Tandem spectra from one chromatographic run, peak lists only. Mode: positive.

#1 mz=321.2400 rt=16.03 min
"321.243","100";"303.210","61";"304.251","20";"289.322","15";"265.300","8";"241.122","7";"247.220","6";"285.225","6";"235.105","5";"233.218","4";"276.285","4";"291.255","4";"279.293","4";"249.251","4";"263.239","3";"191.125","3";"207.196","3";"259.207","3";"197.163","3";"151.046","3";"181.189","2";"209.154","2";"147.084","2";"177.190","2";"277.316","2";"237.226","2";"261.319","2";"211.154","2"

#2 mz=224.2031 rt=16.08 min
"207.250","100";"206.149","81";"149.957","24";"208.193","23";"189.156","19";"152.197","18";"180.098","12";"123.090","9";"192.178","8";"162.195","7";"81.062","7";"135.180","6";"147.005","5";"164.021","4";"166.942","4"

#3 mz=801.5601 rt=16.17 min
"219.140","100";"784.490","26";"783.373","14";"728.598","6";"743.542","6";"523.333","5";"769.572","5";"757.312","4";"716.315","4";"203.182","4";"793.135","3";"727.732","3"

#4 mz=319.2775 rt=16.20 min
"151.133","100";"301.236","76";"302.270","35";"257.186","25";"133.128","23";"263.157","20";"274.280","20";"273.289","19";"89.118","17";"259.125","14";"249.129","12";"291.212","12";"283.224","10";"221.273","9";"287.158","8";"209.030","8";"231.203","8";"275.127","8";"169.146","8";"284.112","7";"207.130","7";"214.255","6";"111.084","6";"245.089","5";"167.163","5";"235.134","5";"261.140","5";"189.132","5"

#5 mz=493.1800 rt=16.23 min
"369.183","100";"393.087","85";"449.114","56";"437.072","22"

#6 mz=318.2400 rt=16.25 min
"301.309","100";"262.193","94";"302.306","52";"300.314","49";"286.281","23";"273.136","21";"248.229","16";"218.167","11";"259.247","11";"288.739","9";"192.202","9";"180.204","9";"123.133","8";"221.145","6";"199.043","5";"156.205","5";"283.764","5";"109.114","5"

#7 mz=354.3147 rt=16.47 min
"336.239","100";"337.303","79";"309.250","71";"298.206","68";"103.097","54";"318.289","19";"175.172","16";"319.089","14";"147.118","11";"237.248","11";"275.275","10";"249.008","10";"231.156","9";"241.019","7";"280.086","7";"192.203","6";"286.117","6";"211.061","6";"279.278","6";"312.104","6";"285.011","6";"125.070","4";"326.163","4";"337.982","4";"109.143","4";"244.209","4"

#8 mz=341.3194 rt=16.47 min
"233.228","100";"306.253","82";"285.127","73";"279.234","72";"261.224","65";"296.256","60";"253.136","46";"167.146","37";"285.161","35";"121.102","35";"179.068","28";"123.009","26";"103.998","25";"261.199","24"

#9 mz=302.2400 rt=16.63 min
"285.184","100"

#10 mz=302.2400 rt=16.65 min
"285.198","100";"284.279","18";"241.300","7";"247.126","6";"257.282","4";"227.263","4";"267.320","4";"266.278","4";"286.234","3"

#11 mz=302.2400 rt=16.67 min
"285.206","100";"284.271","13";"243.119","8";"266.287","5";"256.217","4";"242.155","4";"228.164","4";"247.228","3"

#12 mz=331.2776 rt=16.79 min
"313.144","100";"252.989","78";"314.332","72";"255.161","36";"275.222","36";"295.225","35";"259.132","32";"303.080","29";"175.193","18";"203.135","13";"177.006","12";"285.300","11";"257.266","10";"161.082","10";"253.902","8";"287.241","8";"271.192","8";"191.205","8";"219.093","7";"207.168","6";"273.249","6";"248.115","5";"223.136","5";"234.241","5";"231.101","5";"256.308","5";"199.091","4";"300.103","4"

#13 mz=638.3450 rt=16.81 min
"582.250","100";"526.187","25";"581.248","13";"525.183","9";"393.088","9";"394.091","6";"337.025","4"

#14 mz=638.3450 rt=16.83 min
"582.301","100";"621.376","15";"581.361","14";"583.262","5";"630.178","4"

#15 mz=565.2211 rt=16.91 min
"409.066","100";"223.053","22";"120.983","20";"353.003","17";"279.116","12";"271.207","12";"282.281","11";"179.049","9";"509.183","8";"215.145","8";"377.096","8";"465.131","7";"310.311","7";"99.027","6";"453.129","5";"159.081","5";"101.097","5";"335.179","4";"329.100","4";"197.005","3";"411.153","3";"239.047","3"

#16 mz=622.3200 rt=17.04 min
"622.319","100";"433.157","81";"434.161","49";"147.118","30";"244.999","24";"377.094","16";"321.031","9";"148.121","7";"378.097","6";"295.112","6";"223.054","6";"189.165","5";"239.049","5";"279.117","4";"215.143","3";"133.102","3";"322.035","3";"161.134","3"

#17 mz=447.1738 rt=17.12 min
"391.092","100";"447.172","82";"335.066","56";"417.165","43";"241.148","32";"361.167","27";"176.986","26";"215.109","16";"271.185","16";"279.081","14";"258.944","10";"222.998","9";"147.050","6";"429.116","6";"387.225","5";"159.057","5";"418.171","4";"431.090","4";"185.067","3"

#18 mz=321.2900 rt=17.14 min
"276.159","100";"303.246","20";"265.216","10";"289.278","7";"277.222","6";"247.195","5";"279.285","5";"261.328","4";"233.237","4";"304.258","4"

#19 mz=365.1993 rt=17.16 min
"347.239","100";"267.011","41";"293.211","23";"319.360","17";"333.263","16";"348.377","16";"320.323","14";"266.172","12";"337.354","11";"305.204","10";"309.143","8";"281.206","8";"198.996","7";"291.341","6";"253.112","6";"303.312","6";"277.183","6";"195.052","5";"285.132","5";"294.225","5";"323.370","4";"265.162","4";"196.124","4";"259.225","4";"283.098","4";"198.038","4";"311.231","4";"301.265","4"

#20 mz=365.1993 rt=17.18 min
"347.245","100";"267.075","65";"349.155","33";"337.364","27";"333.198","24";"305.304","24";"293.320","22";"309.146","21";"348.367","20";"320.345","16";"319.183","13";"199.072","13";"266.227","12";"329.274","12";"291.146","11";"126.056","10";"275.181","9";"219.148","8";"283.236","8";"301.196","6";"281.085","6";"235.212","5";"321.162","5";"307.205","5";"261.208","5";"263.281","5";"334.338","5";"197.131","4"

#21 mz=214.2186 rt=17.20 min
"158.000","100";"196.250","77";"88.093","29";"182.146","27";"178.145","20";"141.047","14";"169.139","13";"197.033","13";"172.139","11";"102.087","9";"155.142","7";"116.034","6";"167.172","6";"144.090","6";"179.131","5";"199.096","4";"139.058","4";"154.158","4";"164.206","4"

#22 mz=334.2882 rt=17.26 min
"317.250","100";"159.082","75";"241.064","63";"223.053","58";"305.038","31";"278.215","24";"316.267","23";"319.169","11";"165.965","11";"175.082","10";"146.161","9";"187.119","9"

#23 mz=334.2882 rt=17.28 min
"316.264","100";"317.326","99";"223.089","85";"305.149","85";"298.325","33";"299.259","21";"287.122","17";"159.106","13";"241.092","13";"306.284","13";"303.306","12";"279.229","11";"151.167","10";"289.307","10";"261.285","10";"263.331","9";"221.219","9";"194.149","8";"215.250","8";"260.270","8";"302.268","8";"288.355","7";"161.059","6";"177.048","6";"247.281","6";"89.116","6";"307.372","5";"251.107","5"

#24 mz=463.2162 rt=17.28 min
"407.105","100";"275.010","40";"369.167","23";"351.042","16";"147.118","6";"195.061","4"

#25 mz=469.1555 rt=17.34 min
"439.155","100";"451.399","64";"452.436","60";"383.109","31";"423.363","10";"397.398","10";"375.240","9";"235.171","7";"413.187","5";"407.432","4";"439.796","3"

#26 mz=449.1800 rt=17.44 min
"393.071","100";"392.108","69";"418.144","43";"176.975","31";"336.009","26";"419.133","25";"362.155","24";"337.055","19";"391.092","15";"431.286","15";"335.052","15";"178.030","13";"280.057","11";"361.171","11";"179.127","10";"243.089","9";"259.068","9";"417.206","9";"363.170","9";"216.119","7";"279.164","7";"241.198","7";"242.173","6";"224.103","6";"215.163","6";"432.477","6";"260.041","5";"223.094","5"

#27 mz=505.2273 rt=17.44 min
"376.179","100";"375.174","42";"432.242","29";"108.045","20";"320.115","15";"319.111","15";"431.237","7";"356.767","4";"152.069","4";"216.837","4";"120.983","3"

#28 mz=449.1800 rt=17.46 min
"393.088","100";"392.119","49";"418.146","35";"177.026","21";"362.138","20";"336.104","20";"419.220","18";"337.113","17";"431.355","16";"391.206","13";"178.016","13";"258.952","10";"280.181","9";"243.125","9";"363.149","8";"335.185","7";"432.337","7";"394.015","6";"389.307","5";"417.152","5";"178.956","5";"224.170","5";"241.106","5";"215.175","5";"361.131","5";"260.064","4";"216.137","4";"279.287","4"

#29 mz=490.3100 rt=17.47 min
"378.184","100";"377.181","77";"417.223","57";"434.246","34";"473.286","22";"361.162","22";"354.191","17";"433.243","16";"292.293","8";"475.031","8";"227.110","7";"250.232","7";"90.934","7";"347.022","7";"164.950","7";"453.053","6";"269.714","6";"111.074","6";"238.997","6"

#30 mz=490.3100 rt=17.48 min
"434.274","100";"473.336","48";"433.259","42";"378.238","11";"432.328","7";"377.178","7";"472.359","4"

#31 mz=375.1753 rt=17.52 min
"263.050","100";"319.113","77";"375.176","17";"320.116","10";"264.053","9"

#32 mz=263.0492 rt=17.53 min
"245.242","100";"183.215","56";"181.185","10";"165.120","9";"169.014","9";"149.080","8";"177.131","8";"175.094","8";"179.211","7";"109.108","6";"244.006","6";"215.164","6";"133.096","6";"135.148","5";"105.120","5";"159.205","4";"189.166","4";"205.258","4"

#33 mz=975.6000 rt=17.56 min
"488.340","100";"487.342","59";"376.199","58";"489.299","58";"375.196","49";"432.276","47";"431.228","39";"377.188","21";"433.263","20";"319.092","11";"320.154","9";"263.022","6";"321.148","4"

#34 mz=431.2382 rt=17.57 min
"319.112","100";"375.175","85";"263.049","36"

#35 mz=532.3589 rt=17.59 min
"431.238","100";"375.175","95";"487.301","42";"532.360","8"

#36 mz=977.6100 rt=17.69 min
"489.260","100";"488.318","82";"490.322","65";"377.130","52";"433.208","47";"376.158","45";"432.225","44";"487.306","28";"434.203","28";"921.464","26";"375.139","25";"378.098","25";"491.292","24";"431.294","17";"320.074","10";"435.255","8";"319.138","7";"321.073","7";"265.077","5";"264.056","5";"263.048","3";"379.237","3"

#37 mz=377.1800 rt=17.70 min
"377.181","100";"321.118","96";"320.115","38";"265.054","23";"264.052","18";"263.049","6";"319.112","5"

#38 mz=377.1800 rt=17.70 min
"320.119","100";"321.135","49";"319.145","21";"264.043","3"

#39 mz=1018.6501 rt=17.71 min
"532.310","100";"531.240","85"

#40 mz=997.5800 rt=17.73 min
"510.315","100";"511.309","58";"509.319","47"

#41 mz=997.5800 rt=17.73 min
"510.269","100";"509.298","56";"511.279","56"

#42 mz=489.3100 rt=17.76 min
"377.181","100";"376.178","61";"433.245","20";"375.173","15";"321.118","14";"320.117","11";"431.222","9";"432.239","7";"223.231","4"

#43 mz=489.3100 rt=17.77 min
"433.236","100";"432.250","29";"377.159","10";"376.137","7";"431.382","3"

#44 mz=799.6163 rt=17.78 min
"313.326","100";"312.298","65";"782.274","36";"487.446","23";"488.391","19";"277.334","12";"685.274","11";"296.054","11";"375.246","10";"432.209","9";"737.321","7";"539.361","7";"171.037","7";"774.138","7";"278.210","6";"743.777","6";"431.376","5";"501.378","5";"779.714","5";"734.429","5";"193.206","4"

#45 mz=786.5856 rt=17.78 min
"282.281","100";"375.175","66";"431.239","42";"184.074","15";"265.254","9";"247.245","8";"487.299","7";"319.116","4";"227.201","4";"128.107","3"

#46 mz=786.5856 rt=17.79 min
"282.208","100";"300.209","52";"487.277","12";"768.674","6";"247.206","4";"265.307","4"

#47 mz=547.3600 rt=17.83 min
"487.336","100";"488.330","26";"547.367","17";"486.090","6";"491.144","5"

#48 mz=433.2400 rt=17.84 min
"244.999","100";"377.095","68";"98.985","66";"147.118","61";"321.031","38";"377.183","23";"223.053","18";"279.118","17";"201.150","15";"189.165","12";"375.166","11";"208.956","9";"215.144","9";"210.952","9";"163.016","8";"321.121","8";"376.181","7";"249.885","7";"181.062","6";"431.230","6";"151.016","6";"277.281","6";"322.110","5";"126.907","5";"256.751","5";"202.066","5";"135.978","5"

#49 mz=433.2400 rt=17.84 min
"377.157","100";"320.980","26";"376.232","25";"279.157","11";"322.985","10";"215.211","6";"244.986","5";"223.047","5";"318.983","3"

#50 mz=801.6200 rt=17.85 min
"219.152","100";"784.286","35";"745.988","16";"728.540","16";"313.209","9";"559.868","8";"487.457","7";"758.990","7";"689.695","7";"203.144","6";"783.017","6";"435.210","5";"659.395","4";"619.067","4";"314.328","3"

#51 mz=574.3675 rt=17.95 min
"375.175","100";"431.239","27";"319.110","14";"487.309","3"

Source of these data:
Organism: Mus musculus
Mass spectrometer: LTQ Orbitrap Velos
Preparation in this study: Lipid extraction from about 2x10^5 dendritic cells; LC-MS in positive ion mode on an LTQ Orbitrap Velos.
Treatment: mock inoculum
Material: dendritic cells
Time: 12 h
Method: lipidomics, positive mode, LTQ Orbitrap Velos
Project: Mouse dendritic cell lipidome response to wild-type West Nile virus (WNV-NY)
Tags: omics, proteomics, West Nile virus
